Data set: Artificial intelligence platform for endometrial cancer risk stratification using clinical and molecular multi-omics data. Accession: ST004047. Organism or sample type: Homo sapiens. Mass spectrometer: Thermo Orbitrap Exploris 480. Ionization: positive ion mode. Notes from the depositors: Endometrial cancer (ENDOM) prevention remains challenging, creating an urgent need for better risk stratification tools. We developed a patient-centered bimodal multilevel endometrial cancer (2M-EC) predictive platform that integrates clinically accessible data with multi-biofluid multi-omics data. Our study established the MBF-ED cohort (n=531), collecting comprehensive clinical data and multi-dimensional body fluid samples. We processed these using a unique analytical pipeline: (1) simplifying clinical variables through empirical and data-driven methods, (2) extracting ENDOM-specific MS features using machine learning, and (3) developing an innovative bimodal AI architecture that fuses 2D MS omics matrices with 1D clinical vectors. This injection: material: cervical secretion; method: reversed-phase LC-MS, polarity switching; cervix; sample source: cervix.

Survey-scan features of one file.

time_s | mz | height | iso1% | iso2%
509 | 658.509 | 5.1e6 | 31 | -
511 | 496.339 | 2.3e8 | 28 | 5
511 | 518.321 | 2.3e7 | 28 | -
511 | 991.671 | 7.6e6 | 56 | -
511 | 377.326 | 5.0e6 | 24 | -
511 | 228.232 | 3.9e7 | 15 | -
511 | 280.250 | 6.5e6 | 21 | -
512 | 614.483 | 7.5e6 | 47 | -
513 | 458.472 | 6.5e6 | 32 | -
513 | 806.566 | 6.4e6 | - | -
513 | 543.343 | 5.6e6 | - | -
513 | 485.289 | 4.7e6 | 35 | -
514 | 570.457 | 1.3e7 | 30 | -
514 | 786.591 | 8.7e6 | 35 | -
514 | 732.553 | 7.0e6 | - | -
515 | 522.355 | 9.0e7 | 29 | 5
515 | 544.337 | 5.5e6 | 34 | -
516 | 454.292 | 6.4e6 | - | -
517 | 526.431 | 1.4e7 | 31 | -
517 | 102.128 | 2.0e8 | - | -
517 | 88.112 | 4.6e7 | - | -
517 | 352.307 | 7.5e6 | 28 | -
519 | 482.405 | 1.0e7 | 30 | -
520 | 480.308 | 1.9e7 | 26 | -
520 | 548.370 | 4.9e6 | 22 | -
521 | 637.305 | 1.8e7 | 39 | -
521 | 102.091 | 1.4e7 | - | -
521 | 352.321 | 5.2e6 | 21 | -
522 | 438.379 | 4.9e6 | 28 | -
522 | 780.551 | 1.3e7 | 48 | -
523 | 480.344 | 9.4e6 | 24 | -
524 | 760.575 | 3.6e7 | - | -
525 | 280.264 | 2.8e8 | 19 | 2
525 | 263.237 | 8.3e7 | 20 | -
525 | 245.227 | 2.8e7 | 19 | -
525 | 81.070 | 4.3e6 | - | -
526 | 116.107 | 4.6e7 | - | -
526 | 482.360 | 1.2e7 | - | -
526 | 755.531 | 6.3e6 | 72 | -
526 | 351.323 | 8.6e6 | 19 | -
526 | 761.578 | 7.3e6 | - | -
526 | 716.551 | 6.4e6 | 43 | -
527 | 733.518 | 6.7e6 | 82 | -
528 | 428.373 | 5.0e6 | 30 | -
528 | 711.505 | 7.1e6 | 66 | -
528 | 672.525 | 6.6e6 | 41 | -
529 | 438.298 | 2.9e7 | 25 | -
529 | 689.491 | 8.9e6 | 79 | -
529 | 508.376 | 6.3e6 | 38 | -
531 | 116.107 | 4.0e7 | - | -
531 | 667.478 | 8.0e6 | 56 | -
531 | 628.499 | 7.4e6 | 35 | -
531 | 540.447 | 7.0e6 | 28 | -
531 | 84.397 | 4.5e6 | - | -
532 | 758.569 | 2.6e8 | 48 | -
532 | 84.286 | 9.2e6 | - | -
532 | 464.313 | 9.7e6 | 23 | -
532 | 645.466 | 8.0e6 | 64 | -
532 | 184.073 | 6.5e6 | - | -
533 | 584.473 | 7.3e6 | 35 | -
534 | 102.128 | 2.3e8 | - | -
534 | 118.123 | 1.2e8 | - | -
534 | 116.107 | 4.7e7 | - | -
534 | 623.452 | 6.7e6 | 69 | -
534 | 496.420 | 6.2e6 | 27 | -
534 | 601.440 | 6.5e6 | 61 | -
536 | 270.279 | 5.2e6 | - | -
536 | 579.426 | 4.9e6 | 63 | -
538 | 522.282 | 4.8e6 | 26 | -
538 | 665.797 | 4.8e6 | 79 | -
538 | 651.121 | 6.3e6 | 80 | -
540 | 730.567 | 4.4e6 | 41 | -
540 | 636.445 | 4.3e6 | 115 | -
540 | 102.128 | 2.3e8 | - | -
540 | 524.371 | 6.9e7 | 29 | 5
540 | 86.096 | 2.1e7 | - | -
540 | 621.770 | 5.4e6 | 102 | -
541 | 901.625 | 4.4e6 | 102 | -
542 | 607.094 | 5.4e6 | 123 | -
542 | 686.541 | 5.1e6 | 36 | -
542 | 256.263 | 6.9e8 | 18 | 1
542 | 297.290 | 9.6e6 | - | -
542 | 592.420 | 5.4e6 | 108 | -
542 | 879.612 | 5.1e6 | 95 | -
542 | 316.321 | 5.0e6 | - | -
544 | 857.599 | 7.3e6 | 89 | -
544 | 577.744 | 4.4e6 | 146 | -
544 | 88.112 | 5.2e7 | - | -
544 | 74.060 | 3.2e7 | - | -
544 | 836.087 | 7.8e6 | - | -
544 | 642.515 | 5.4e6 | - | -
544 | 563.069 | 5.0e6 | 76 | -
545 | 482.324 | 1.7e7 | 27 | -
546 | 265.253 | 8.3e7 | 20 | 2
546 | 90.091 | 8.5e6 | - | -
546 | 212.201 | 7.5e6 | - | -
546 | 813.572 | 7.3e6 | 64 | -
546 | 84.286 | 6.5e6 | - | -
546 | 282.279 | 1.7e9 | 20 | 2
546 | 247.242 | 4.1e7 | 23 | -
546 | 563.551 | 3.1e7 | 40 | 8
546 | 86.097 | 2.4e7 | - | -
546 | 663.453 | 1.6e7 | 40 | 10
546 | 226.217 | 9.6e6 | - | -
546 | 76.076 | 8.5e6 | - | -
546 | 240.232 | 7.7e6 | - | -
546 | 198.185 | 6.5e6 | - | -
546 | 184.170 | 5.9e6 | - | -
546 | 81.070 | 4.2e6 | - | -
547 | 791.559 | 8.6e6 | 83 | -
548 | 228.196 | 1.2e7 | - | -
548 | 767.577 | 6.9e6 | - | -
548 | 769.546 | 1.3e7 | 86 | -
548 | 604.412 | 6.0e6 | 44 | -
549 | 747.534 | 1.6e7 | 75 | -
549 | 545.350 | 8.5e6 | 38 | -
549 | 487.297 | 7.0e6 | 24 | -
549 | 735.543 | 6.4e6 | 58 | 19
550 | 74.060 | 3.6e7 | - | -
550 | 725.520 | 1.9e7 | 71 | -
550 | 766.574 | 1.3e7 | - | -
550 | 788.614 | 5.1e6 | 46 | -
551 | 102.128 | 3.0e8 | - | -
551 | 118.123 | 1.5e8 | - | -
552 | 703.507 | 1.6e7 | 67 | -
552 | 744.583 | 4.4e6 | 43 | -
553 | 681.494 | 1.6e7 | 74 | -
553 | 228.196 | 1.2e7 | - | -
554 | 700.557 | 4.5e6 | 55 | 11
554 | 74.060 | 3.4e7 | - | -
554 | 834.600 | 2.8e7 | 53 | -
554 | 659.481 | 1.4e7 | 89 | -
555 | 784.584 | 8.0e7 | 49 | 14
555 | 72.081 | 8.8e6 | - | -
556 | 637.468 | 1.3e7 | 74 | -
556 | 656.530 | 5.0e6 | 32 | -
556 | 118.122 | 1.5e8 | - | -
556 | 466.329 | 1.7e7 | 27 | -
556 | 615.455 | 1.3e7 | 68 | -
558 | 593.442 | 8.8e6 | 67 | -
559 | 538.443 | 2.2e7 | 30 | 7
560 | 76.076 | 9.5e6 | - | -
560 | 571.428 | 8.1e6 | 64 | -
560 | 524.298 | 1.3e7 | 29 | 6
561 | 703.574 | 1.5e7 | 48 | 12
561 | 549.415 | 6.5e6 | 50 | -
562 | 102.128 | 3.2e8 | - | -
562 | 74.060 | 4.2e7 | - | -
562 | 132.138 | 1.5e8 | - | -
562 | 298.310 | 4.1e7 | 19 | -
562 | 270.279 | 2.4e7 | 18 | -
562 | 72.081 | 9.6e6 | - | -
562 | 90.091 | 8.2e6 | - | -
562 | 75.055 | 7.5e6 | - | -
563 | 365.338 | 6.6e6 | 17 | -
563 | 992.744 | 4.9e6 | 54 | 19
564 | 102.128 | 3.0e8 | - | -
564 | 86.096 | 2.8e7 | - | -
565 | 948.718 | 6.5e6 | 51 | 20
566 | 344.261 | 7.0e6 | 16 | -
567 | 118.122 | 1.6e8 | - | -
567 | 74.060 | 4.5e7 | - | -
567 | 76.076 | 9.9e6 | - | -
567 | 904.692 | 8.0e6 | 51 | -
567 | 835.553 | 4.4e6 | 44 | -
567 | 284.295 | 2.6e8 | 19 | 2
567 | 149.023 | 2.1e7 | 8 | -
567 | 391.284 | 1.5e7 | 28 | -
567 | 75.055 | 7.5e6 | - | -
567 | 413.266 | 5.7e6 | 23 | -
567 | 117.110 | 5.6e6 | - | -
567 | 566.438 | 4.6e6 | 38 | -
569 | 310.310 | 2.1e7 | 22 | -
569 | 860.666 | 9.1e6 | 57 | 15
569 | 791.527 | 5.5e6 | 36 | -
569 | 794.605 | 3.6e7 | 51 | 13
569 | 747.501 | 5.3e6 | 43 | 12
570 | 72.081 | 1.0e7 | - | -
571 | 103.131 | 2.0e7 | - | -
571 | 816.640 | 8.4e6 | 56 | 12
571 | 336.326 | 5.9e6 | 24 | -
572 | 132.138 | 1.6e8 | - | -
572 | 86.097 | 3.0e7 | - | -
572 | 772.618 | 8.1e6 | 45 | 13
572 | 703.475 | 5.9e6 | 37 | -
573 | 298.310 | 5.1e6 | - | -
573 | 659.449 | 5.0e6 | 39 | 10
574 | 615.423 | 5.8e6 | 33 | 8
574 | 117.110 | 5.6e6 | - | -
574 | 401.341 | 5.4e6 | 34 | -
575 | 102.128 | 3.4e8 | - | -
575 | 118.122 | 1.7e8 | - | -
575 | 88.112 | 7.3e7 | 6 | -
575 | 312.326 | 1.2e7 | 27 | -
575 | 76.076 | 9.7e6 | - | -
575 | 728.588 | 9.2e6 | 70 | -
575 | 768.589 | 3.6e7 | 53 | 12
576 | 336.312 | 9.1e7 | 20 | -
577 | 684.562 | 9.1e6 | 42 | 10
577 | 86.097 | 2.8e7 | - | -
577 | 90.091 | 8.8e6 | - | -
579 | 103.131 | 2.1e7 | - | -
579 | 836.615 | 1.2e7 | 51 | 15
579 | 742.574 | 1.1e7 | 55 | 14
579 | 772.584 | 1.0e7 | 49 | -
579 | 640.535 | 8.2e6 | 42 | -
579 | 74.060 | 5.4e7 | - | -
579 | 76.076 | 9.7e6 | - | -
579 | 100.112 | 8.7e6 | - | -
581 | 596.509 | 6.2e6 | 39 | -
582 | 74.060 | 5.1e7 | - | -
583 | 810.600 | 1.3e8 | 54 | 15
583 | 90.067 | 4.4e6 | - | -
585 | 326.341 | 5.2e7 | 20 | 3
585 | 74.060 | 5.1e7 | - | -
585 | 86.096 | 2.8e7 | - | -
585 | 298.310 | 2.9e7 | 21 | -
586 | 116.107 | 8.5e7 | - | -
586 | 312.326 | 4.1e7 | 21 | -
587 | 76.076 | 9.5e6 | - | -
589 | 132.138 | 2.0e8 | - | -
589 | 118.122 | 1.9e8 | - | -
589 | 86.097 | 3.4e7 | - | -
589 | 72.081 | 1.2e7 | - | -
589 | 338.341 | 2.6e8 | 24 | 3
589 | 321.315 | 1.5e7 | 27 | -
589 | 675.676 | 1.1e7 | 44 | 12
589 | 90.091 | 9.5e6 | - | -
589 | 303.304 | 4.3e6 | - | -
590 | 75.055 | 5.1e6 | - | -
591 | 536.428 | 8.4e6 | 32 | -
592 | 118.122 | 1.5e8 | - | -
593 | 74.060 | 4.6e7 | - | -
593 | 393.370 | 8.0e6 | 27 | -
593 | 75.055 | 5.4e6 | - | -
593 | 770.605 | 7.7e6 | 46 | 14
594 | 744.590 | 9.0e6 | 45 | 14
595 | 118.122 | 1.7e8 | - | -
595 | 184.073 | 5.6e6 | 10 | -
596 | 760.584 | 1.7e8 | 47 | 12
596 | 372.293 | 7.3e6 | 23 | -
596 | 836.615 | 6.4e6 | - | -
596 | 84.510 | 6.2e6 | - | -
597 | 340.357 | 1.9e7 | 23 | -
599 | 90.091 | 1.0e7 | - | -
601 | 463.448 | 6.4e6 | 33 | -
603 | 786.600 | 1.5e8 | 50 | 13
603 | 87.401 | 5.2e6 | - | -
603 | 74.060 | 4.6e7 | - | -
605 | 132.138 | 1.9e8 | - | -
605 | 118.122 | 1.8e8 | - | -
605 | 407.385 | 5.7e7 | 26 | 3
605 | 86.097 | 3.5e7 | - | -
605 | 76.076 | 1.0e7 | - | -
605 | 75.055 | 4.9e6 | - | -
608 | 72.081 | 1.2e7 | - | -
609 | 86.097 | 3.0e7 | - | -
611 | 86.097 | 3.2e7 | - | -
611 | 812.616 | 2.0e7 | 49 | -
612 | 118.122 | 1.7e8 | - | -
612 | 76.076 | 9.5e6 | - | -
612 | 117.110 | 5.9e6 | - | -
613 | 74.060 | 4.9e7 | - | -
613 | 429.372 | 5.2e6 | 32 | 6
616 | 88.112 | 6.1e7 | - | -
616 | 103.131 | 2.1e7 | - | -
618 | 780.553 | 1.1e7 | 46 | -
620 | 118.122 | 1.9e8 | 7 | -
620 | 116.107 | 8.4e7 | - | -
620 | 88.112 | 7.6e7 | - | -
620 | 72.081 | 1.3e7 | - | -
620 | 90.091 | 1.1e7 | - | -
620 | 76.076 | 1.0e7 | - | -
620 | 74.060 | 5.3e7 | - | -
622 | 756.553 | 7.1e6 | 46 | -
624 | 782.569 | 2.7e7 | 48 | -
625 | 806.569 | 3.2e7 | 54 | -
626 | 118.122 | 1.8e8 | - | -
628 | 796.621 | 4.8e6 | - | -
630 | 86.097 | 3.2e7 | - | -
630 | 88.112 | 8.0e7 | 0 | -
630 | 520.508 | 2.1e7 | 35 | 6
630 | 844.613 | 1.7e7 | 50 | 19
630 | 862.624 | 1.6e7 | 55 | 15
630 | 264.269 | 8.6e6 | 17 | -
630 | 920.677 | 5.6e6 | 51 | 21
631 | 701.558 | 7.0e6 | 44 | 14
632 | 379.354 | 1.4e7 | 25 | -
632 | 90.091 | 1.1e7 | - | -
633 | 72.081 | 1.5e7 | - | -
634 | 748.527 | 1.4e7 | 45 | 14
636 | 132.135 | 4.5e6 | - | -
636 | 88.112 | 1.1e8 | - | -
637 | 808.584 | 2.0e7 | 58 | 24
638 | 782.569 | 7.4e7 | 48 | 15
640 | 102.128 | 5.8e8 | 8 | -
640 | 146.154 | 4.4e7 | 9 | -
640 | 72.081 | 1.8e7 | - | -
640 | 116.143 | 4.4e6 | - | -
641 | 142.159 | 1.3e7 | 10 | -
642 | 133.142 | 2.6e7 | - | -
642 | 132.135 | 6.6e6 | - | -
642 | 159.157 | 4.5e6 | - | -
642 | 88.112 | 1.5e8 | 6 | -
643 | 102.123 | 4.6e6 | - | -
644 | 132.138 | 3.2e8 | - | -
644 | 86.097 | 5.9e7 | 6 | -
644 | 158.154 | 4.4e7 | - | -
644 | 72.081 | 2.1e7 | 6 | -
644 | 76.076 | 1.9e7 | 5 | -
644 | 100.112 | 1.5e7 | 7 | -
644 | 263.270 | 1.4e7 | 15 | -
644 | 114.128 | 4.4e6 | 10 | -
644 | 74.097 | 4.2e6 | 10 | -
644 | 118.122 | 3.5e8 | 7 | -
644 | 249.254 | 2.8e7 | 15 | -
644 | 90.091 | 1.8e7 | - | -
645 | 104.107 | 1.9e7 | 6 | -
646 | 235.238 | 2.4e7 | 14 | -
648 | 758.569 | 8.8e6 | 43 | -
649 | 164.920 | 5.7e6 | - | -
650 | 282.279 | 4.3e6 | 20 | -
652 | 140.105 | 6.5e6 | - | -
654 | 75.055 | 6.7e6 | - | -
657 | 104.992 | 7.4e6 | 3 | -
658 | 98.975 | 1.1e7 | - | -
660 | 140.002 | 3.3e7 | 5 | 1
660 | 158.012 | 1.4e7 | 5 | 1
660 | 180.978 | 9.8e6 | 5 | 2
660 | 104.992 | 7.4e6 | - | -
660 | 344.984 | 7.4e6 | 9 | 3
661 | 262.982 | 1.5e7 | 7 | 2
661 | 98.975 | 1.5e7 | - | -
661 | 338.968 | 6.1e6 | 8 | -
668 | 98.975 | 1.3e7 | - | -
674 | 98.975 | 1.4e7 | - | -
674 | 79.018 | 7.1e6 | - | -
678 | 70.013 | 4.3e6 | - | -
682 | 98.975 | 1.6e7 | - | -
682 | 79.018 | 7.3e6 | - | -
686 | 98.975 | 1.6e7 | - | -
688 | 79.018 | 7.9e6 | - | -
688 | 70.013 | 4.2e6 | - | -
698 | 98.975 | 1.7e7 | - | -
713 | 98.975 | 1.6e7 | - | -
715 | 79.018 | 5.2e6 | - | -
